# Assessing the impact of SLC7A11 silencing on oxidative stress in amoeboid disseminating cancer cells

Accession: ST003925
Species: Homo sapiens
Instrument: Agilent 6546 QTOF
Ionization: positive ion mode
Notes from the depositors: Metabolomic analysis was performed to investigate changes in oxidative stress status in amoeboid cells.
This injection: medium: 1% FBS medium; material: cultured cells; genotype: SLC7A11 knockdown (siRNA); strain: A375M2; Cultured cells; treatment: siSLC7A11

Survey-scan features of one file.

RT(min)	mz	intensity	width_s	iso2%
10.19	1093.575	8.2e3	8	-
10.19	716.388	7.8e3	6	-
10.19	861.461	7.7e3	6	-
10.19	781.969	7.3e3	7	-
10.19	783.605	7.2e3	9	-
10.19	879.157	7.1e3	6	-
10.19	959.726	6.9e3	8	-
10.19	860.061	6.6e3	6	100
10.19	1071.076	6.6e3	4	-
10.19	857.970	6.5e3	11	-
10.19	744.857	6.5e3	7	-
10.19	957.067	6.4e3	10	-
10.19	795.604	6.3e3	8	-
10.19	972.401	5.9e3	7	-
10.19	959.622	5.7e3	11	-
10.19	1245.121	5.7e3	13	-
10.19	819.343	5.6e3	10	-
10.19	1224.089	5.6e3	9	-
10.19	976.618	5.5e3	6	-
10.19	996.194	5.4e3	4	-
10.19	1098.192	5.4e3	6	-
10.19	1074.076	5.4e3	10	-
10.19	953.167	5.3e3	6	-
10.20	714.557	2.4e4	8	-
10.20	859.766	1.8e4	8	-
10.20	766.774	1.7e4	10	-
10.20	905.916	1.7e4	8	-
10.20	830.503	1.7e4	8	-
10.20	714.474	1.6e4	8	-
10.20	766.698	1.4e4	8	-
10.20	996.599	1.3e4	7	-
10.20	766.928	1.3e4	7	-
10.20	779.242	1.3e4	7	-
10.20	830.338	1.3e4	8	-
10.20	1224.228	1.1e4	9	-
10.20	996.503	1.1e4	9	-
10.20	996.393	1.1e4	8	-
10.20	996.408	1.1e4	8	-
10.20	906.185	1.1e4	7	-
10.20	954.738	1.1e4	5	-
10.20	996.608	1.0e4	10	-
10.20	712.079	1.0e4	10	-
10.20	712.147	9.6e3	11	-
10.20	996.299	8.3e3	10	-
10.20	830.837	8.1e3	10	-
10.20	877.160	8.1e3	9	-
10.20	780.154	7.9e3	7	-
10.20	955.080	7.7e3	10	-
10.20	783.697	7.5e3	10	-
10.20	875.257	7.3e3	4	-
10.20	874.860	7.3e3	10	-
10.20	1245.494	7.2e3	5	-
10.20	905.636	7.1e3	8	-
10.20	711.936	6.9e3	7	-
10.20	830.847	6.8e3	9	-
10.20	998.390	6.8e3	6	-
10.20	1107.004	6.7e3	16	-
10.20	1107.230	6.6e3	8	-
10.20	797.602	6.5e3	12	-
10.20	959.844	6.4e3	4	-
10.20	863.964	6.3e3	10	-
10.20	795.695	6.1e3	6	-
10.20	877.259	5.9e3	5	-
10.20	998.503	5.6e3	6	-
10.20	934.215	5.4e3	5	-
10.22	830.587	1.8e4	9	-
10.22	766.851	1.4e4	8	-
10.22	766.619	1.3e4	11	-
10.22	906.004	1.3e4	10	-
10.22	712.007	1.2e4	8	-
10.22	1106.997	1.1e4	6	-
10.22	905.815	1.0e4	9	-
10.22	583.290	9.8e3	5	-
10.22	857.067	9.5e3	6	-
10.22	1106.888	8.5e3	10	-
10.22	766.543	8.4e3	6	-
10.22	1106.777	8.4e3	12	-
10.22	716.639	8.1e3	10	-
10.22	1093.696	8.1e3	8	-
10.22	830.920	7.8e3	7	-
10.22	906.367	6.9e3	10	-
10.22	1107.325	6.0e3	6	-
10.22	766.465	6.0e3	10	-
10.22	1107.439	5.8e3	5	-
10.22	974.391	5.5e3	7	-
10.24	906.093	1.5e4	6	-
10.24	318.163	1.2e4	5	-
10.24	608.381	9.9e3	4	-
10.24	712.220	9.6e3	5	-
10.24	767.005	9.3e3	8	-
10.24	767.084	8.5e3	8	-
10.24	1245.375	7.9e3	8	-
10.24	712.293	7.7e3	7	-
10.24	1245.250	7.7e3	7	-
10.24	830.252	6.9e3	6	-
10.24	906.276	6.1e3	13	-
10.24	767.015	5.9e3	7	-
10.25	830.420	1.4e4	10	-
10.25	102.942	7.6e3	78	-
10.25	953.077	6.1e3	6	-
10.25	817.315	5.5e3	6	-
10.27	372.150	1.3e4	5	-
10.27	264.046	9.3e3	13	-
10.27	450.808	8.7e3	72	-
10.27	195.111	8.3e3	6	-
10.27	870.068	7.3e3	6	-
10.27	966.746	6.1e3	9	-
10.29	212.156	1.9e4	4	-
10.29	301.111	1.3e4	6	-
10.29	229.153	1.3e4	5	-
10.29	127.086	1.3e4	4	-
10.29	471.058	1.2e4	5	-
10.29	566.842	1.1e4	91	-
10.29	113.070	1.1e4	6	-
10.29	870.173	8.8e3	7	-
10.29	790.881	8.6e3	6	-
10.29	966.293	7.9e3	4	-
10.29	112.111	7.2e3	5	-
10.29	966.408	7.2e3	8	-
10.29	869.868	7.0e3	10	-
10.29	396.892	6.6e3	17	-
10.29	966.518	6.1e3	9	-
10.29	1087.335	5.6e3	6	-
10.29	952.185	5.6e3	8	-
10.30	790.973	9.7e3	7	-
10.30	952.856	7.4e3	6	-
10.30	869.969	7.3e3	8	-
10.30	857.656	7.1e3	10	-
10.30	779.319	6.7e3	6	-
10.30	966.627	6.3e3	8	-
10.30	295.094	6.0e3	4	-
10.32	841.005	7.4e3	8	-
10.32	841.087	7.2e3	5	-
10.32	626.768	6.6e3	71	-
10.32	776.316	5.7e3	7	-
10.34	456.824	9.3e3	71	-
10.34	258.880	8.3e3	74	-
10.34	158.968	8.1e3	88	-
10.34	264.897	6.1e3	5	-
10.34	776.394	6.0e3	9	-
10.34	226.054	5.7e3	5	-
10.35	130.085	1.2e4	6	-
10.35	242.915	1.2e4	43	-
10.35	158.080	1.1e4	6	-
10.35	304.885	8.8e3	20	-
10.35	372.869	8.6e3	74	-
10.35	242.032	7.1e3	7	-
10.35	396.896	6.0e3	6	-
10.37	713.417	1.8e4	6	-
10.37	298.868	1.5e4	78	-
10.37	340.176	1.4e4	6	-
10.37	269.111	1.1e4	8	-
10.37	1131.766	1.0e4	6	-
10.37	1131.571	9.7e3	6	-
10.37	610.804	8.4e3	73	-
10.37	652.406	7.8e3	4	-
10.37	845.436	7.6e3	7	-
10.37	396.885	6.5e3	9	-
10.37	632.788	5.5e3	8	-
10.39	854.081	1.3e4	8	-
10.39	919.930	1.3e4	7	-
10.39	374.903	1.3e4	93	-
10.39	1028.786	1.2e4	6	-
10.39	943.143	1.1e4	7	-
10.39	1131.662	1.1e4	10	-
10.39	1028.692	1.0e4	9	-
10.39	943.056	9.0e3	6	-
10.39	1257.296	8.1e3	6	-
10.39	870.821	8.1e3	4	-
10.39	845.292	7.6e3	8	-
10.39	627.315	7.0e3	4	-
10.39	845.223	6.8e3	8	-
10.39	855.584	6.3e3	6	-
10.40	854.011	1.2e4	8	-
10.40	1028.876	1.2e4	8	-
10.40	854.225	1.1e4	8	-
10.40	453.340	1.1e4	6	-
10.40	919.780	1.1e4	10	-
10.40	854.298	1.1e4	10	-
10.40	797.144	1.1e4	9	-
10.40	943.223	9.2e3	5	-
10.40	1028.966	9.2e3	5	-
10.40	855.651	8.8e3	10	-
10.40	919.626	8.2e3	18	-
10.40	1257.189	8.0e3	5	-
10.40	797.343	7.8e3	6	-
10.40	1131.466	7.6e3	5	-
10.40	1029.062	7.6e3	6	-
10.40	1029.153	7.2e3	6	-
10.40	919.942	6.5e3	4	-
10.40	789.010	6.0e3	5	-
10.40	1257.068	5.9e3	5	-
10.40	870.590	5.8e3	5	-
10.40	996.176	5.4e3	7	-
10.40	1257.513	5.4e3	8	-
10.42	1141.638	1.8e4	7	-
10.42	1065.462	1.6e4	7	-
10.42	854.153	1.3e4	9	-
10.42	919.704	1.2e4	8	-
10.42	998.933	1.2e4	11	-
10.42	797.212	1.2e4	5	-
10.42	854.367	1.1e4	9	-
10.42	1065.396	1.0e4	11	-
10.42	1067.334	9.9e3	8	-
10.42	1077.192	9.8e3	7	-
10.42	845.079	9.5e3	7	-
10.42	920.011	9.1e3	14	-
10.42	1229.383	9.0e3	5	-
10.42	919.857	8.8e3	13	-
10.42	919.543	8.5e3	11	-
10.42	797.412	7.7e3	4	-
10.42	996.424	7.4e3	5	-
10.42	1229.452	7.0e3	6	-
10.42	999.377	6.7e3	10	-
10.42	1065.998	5.5e3	8	-
10.44	1065.600	2.3e4	9	-
10.44	1065.665	2.1e4	8	-
10.44	1065.528	2.0e4	10	-
10.44	999.058	1.7e4	6	-
10.44	998.999	1.7e4	6	-
10.44	1141.707	1.6e4	8	-
10.44	1141.566	1.5e4	8	-
10.44	1065.795	1.4e4	11	-
10.44	999.123	1.4e4	9	-
10.44	1141.493	1.3e4	8	-
10.44	1065.863	1.3e4	8	-
10.44	999.183	1.3e4	11	-
10.44	999.246	1.3e4	7	-
10.44	998.874	1.1e4	7	-
10.44	1077.325	1.1e4	11	-
10.44	1065.932	1.1e4	13	-
10.44	1141.425	1.0e4	8	-
10.44	414.128	9.7e3	4	-
10.44	1154.425	9.7e3	7	-
10.44	1077.130	9.3e3	7	-
10.44	1141.510	8.7e3	6	-
10.44	1010.060	8.6e3	5	-
10.44	1154.350	8.6e3	12	-
10.44	998.809	8.6e3	10	-
10.44	797.277	8.5e3	6	-
10.44	1154.278	8.3e3	9	-
10.44	940.467	8.2e3	8	-
10.44	940.351	8.2e3	6	-
10.44	1162.993	8.2e3	10	-
10.44	1010.185	8.0e3	15	-
10.44	1144.634	7.9e3	4	-
10.44	1075.264	7.7e3	7	-
10.44	999.196	7.6e3	12	-
10.44	942.971	7.5e3	7	-
10.44	1028.791	7.5e3	13	-
10.44	1173.778	7.2e3	10	-
10.44	1077.056	7.2e3	6	-
10.44	940.291	7.1e3	9	-
10.44	1195.409	6.9e3	7	-
10.44	1066.986	6.9e3	7	-
10.44	1077.468	6.7e3	6	-
10.44	1067.191	6.4e3	5	-
10.44	1065.559	6.1e3	10	-
10.44	1010.120	5.9e3	11	-
10.45	1007.065	1.7e4	9	-
10.45	1141.784	1.5e4	8	-
10.45	1085.662	1.2e4	9	-
10.45	1073.665	1.1e4	10	-
10.45	1067.062	9.9e3	9	-
10.45	1085.518	9.4e3	12	-
10.45	1154.209	8.8e3	7	-
10.45	947.886	8.7e3	4	-
10.45	1067.253	8.6e3	9	-
10.45	1141.720	8.6e3	7	-
10.45	1154.138	8.5e3	12	-
10.45	1150.284	8.2e3	12	-
10.45	1086.995	8.1e3	8	-
10.45	1152.280	7.9e3	4	-
10.45	1006.622	7.7e3	8	-
10.45	1150.998	7.5e3	5	-
10.45	1142.065	7.4e3	4	-
10.45	1074.397	7.4e3	11	-
10.45	1077.252	7.0e3	11	-
10.45	1164.781	6.6e3	8	-
10.45	1018.062	6.4e3	12	-
10.45	1153.571	6.4e3	8	-
10.45	1008.246	6.3e3	6	-
10.45	1152.350	6.2e3	6	-
10.45	1017.997	6.1e3	5	-
10.45	1066.129	6.1e3	6	-
10.45	940.238	5.9e3	9	-
10.45	996.258	5.8e3	5	-
10.45	1163.010	5.6e3	9	-
10.45	1078.798	5.4e3	6	-
10.47	1073.867	2.3e4	9	-
10.47	1073.800	2.2e4	8	-
10.47	1150.645	1.9e4	7	-
10.47	1006.998	1.9e4	10	-
10.47	1074.201	1.9e4	9	-
10.47	1006.877	1.8e4	10	-
10.47	1073.733	1.7e4	9	-
10.47	1150.710	1.6e4	8	-
10.47	1006.813	1.6e4	8	-
10.47	1150.427	1.5e4	11	-
10.47	1150.357	1.5e4	12	-
10.47	1006.685	1.1e4	15	-
10.47	295.113	9.9e3	9	-
10.47	1238.770	9.8e3	4	-
10.47	1085.389	9.3e3	8	-
10.47	1239.234	9.2e3	7	-
10.47	1163.142	9.1e3	8	-
10.47	1238.915	8.7e3	7	-
10.47	1075.399	8.5e3	5	-
10.47	1152.208	8.5e3	8	-
10.47	1162.925	8.3e3	7	-
10.47	1085.461	8.3e3	11	-
10.47	947.649	8.0e3	6	-
10.47	1075.332	8.0e3	10	-
10.47	1239.077	7.4e3	11	-
10.47	1152.140	7.4e3	7	-
10.47	1238.989	7.2e3	7	-
10.47	1175.775	7.1e3	5	-
10.47	1074.466	7.1e3	4	-
10.47	1075.729	6.9e3	8	-
10.47	947.585	6.8e3	5	-
10.47	1097.393	6.6e3	12	-
10.47	1152.428	6.4e3	9	-
10.47	1097.523	6.4e3	8	-
10.47	1175.634	5.9e3	7	-
10.47	1163.222	5.9e3	11	-
10.47	1085.937	5.8e3	12	-
10.47	947.532	5.8e3	5	-
10.47	1075.531	5.4e3	7	-
10.49	1150.570	2.0e4	8	-
10.49	1150.500	2.0e4	8	-
10.49	1006.938	1.8e4	8	-
10.49	1074.133	1.6e4	9	-
10.49	1006.751	1.5e4	10	-
10.49	1163.208	1.2e4	11	-
10.49	947.763	1.1e4	5	-
10.49	1085.594	1.1e4	13	-
10.49	947.706	9.9e3	11	-
10.49	1075.599	9.9e3	9	-
10.49	1150.929	9.1e3	15	-
10.49	1075.466	8.8e3	12	-
10.49	1073.598	8.2e3	8	-
10.49	1085.875	8.1e3	7	-
10.49	1017.745	8.0e3	7	-
10.49	947.826	7.9e3	14	-
10.49	1085.925	7.5e3	8	-
10.49	1017.864	7.4e3	7	-
10.49	1085.999	6.7e3	10	-
10.49	958.053	6.4e3	8	-
10.49	1177.486	5.4e3	8	-
10.50	1085.536	1.0e4	10	-
10.50	1163.068	8.6e3	11	-
10.50	1017.933	7.7e3	14	-
10.50	1151.075	6.6e3	7	-
10.50	1067.134	6.5e3	9	-
10.50	1164.639	6.3e3	7	-
10.50	1087.066	6.1e3	4	-
10.50	1239.385	6.1e3	5	-
10.50	1018.122	6.0e3	9	-
10.52	296.158	1.4e4	5	-
10.52	166.046	1.0e4	6	-
10.52	1065.328	9.4e3	11	-
10.52	978.720	8.8e3	6	-
10.52	171.112	7.6e3	4	-
10.52	978.473	7.1e3	8	-
10.54	1065.337	9.4e3	5	-
10.54	1077.199	7.7e3	8	-
10.54	980.304	7.3e3	4	-
10.54	1159.644	6.2e3	8	-
10.54	1014.620	5.8e3	10	-
10.55	976.562	5.7e3	6	-
10.55	1076.330	5.6e3	9	-
10.55	1017.694	5.5e3	11	-
10.57	1006.893	5.6e3	9	-
10.59	1085.666	7.3e3	5	-
10.60	384.201	2.3e4	5	-
10.60	745.413	1.7e4	5	-
10.60	856.966	7.7e3	10	-
10.60	1007.008	7.0e3	15	-
10.60	304.885	5.9e3	17	-
10.62	1007.050	7.1e3	6	-
10.64	632.784	5.8e3	18	-
10.64	1073.742	5.4e3	14	-
10.65	396.891	5.8e3	23	-
10.65	410.816	5.6e3	14	-
10.65	440.858	5.6e3	18	-
10.67	269.111	9.4e3	5	-
10.67	176.979	5.7e3	15	-
10.69	406.214	1.4e4	4	-
10.69	701.487	6.6e3	4	-
10.69	776.736	6.4e3	10	-
10.70	789.438	1.0e4	4	-
10.70	822.483	8.8e3	9	-
10.70	822.427	7.7e3	7	-
10.70	873.696	7.7e3	10	-
10.70	873.642	7.6e3	13	-
10.70	931.951	7.1e3	10	-
10.70	822.251	6.9e3	8	-
10.70	931.884	6.8e3	11	-
10.70	1074.014	6.4e3	6	-
10.70	873.513	6.3e3	11	-
